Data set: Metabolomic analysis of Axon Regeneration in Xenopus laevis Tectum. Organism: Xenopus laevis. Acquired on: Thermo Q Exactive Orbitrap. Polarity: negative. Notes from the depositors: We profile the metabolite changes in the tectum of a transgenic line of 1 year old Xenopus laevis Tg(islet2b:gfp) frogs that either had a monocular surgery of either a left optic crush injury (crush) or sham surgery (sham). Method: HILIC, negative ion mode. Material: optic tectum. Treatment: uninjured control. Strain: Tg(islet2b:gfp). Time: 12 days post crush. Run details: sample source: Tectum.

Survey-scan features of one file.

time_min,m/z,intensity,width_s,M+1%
0.06,134.8639,9.4e5,4,-
0.06,155.8732,2.6e5,3,-
0.08,172.0872,2.6e6,6,-
0.12,134.8644,8.4e5,6,-
0.13,91.0024,1.7e6,4,10
0.13,134.8637,1.2e6,6,-
0.13,136.8617,7.5e5,4,-
0.15,134.8644,2.9e6,7,-
0.15,160.8413,5.5e5,3,-
0.15,162.8383,5.4e5,3,-
0.15,80.9736,4.4e5,6,-
0.19,190.9280,2.5e5,5,-
0.20,132.8668,5.0e6,4,-
0.20,134.8642,4.6e6,4,-
0.20,112.9844,4.3e6,4,-
0.20,172.0873,3.9e6,12,10
0.20,136.8620,1.2e6,5,-
0.20,286.0812,8.6e5,13,-
0.20,218.0933,5.6e5,12,10
0.20,155.8733,5.5e5,8,-
0.20,223.7984,4.8e5,4,-
0.20,212.9789,4.7e5,13,4
0.20,221.8003,4.6e5,4,-
0.20,165.0004,3.9e5,9,-
0.20,235.0836,3.6e5,17,-
0.20,80.9736,3.1e5,10,-
0.20,225.7955,2.6e5,4,-
0.20,157.8714,2.3e5,8,-
0.20,210.0614,2.2e5,20,-
0.24,136.8623,2.8e5,7,-
0.26,112.9845,3.5e6,9,-
0.26,208.0643,7.1e5,20,-
0.26,155.8733,5.1e5,9,1
0.26,165.0005,3.7e5,8,-
0.29,134.8642,3.2e6,9,-
0.29,197.8075,1.4e6,12,2
0.29,195.8104,1.0e6,13,2
0.29,160.8413,7.2e5,6,3
0.29,164.8354,2.2e5,9,2
0.31,132.8668,3.1e6,4,-
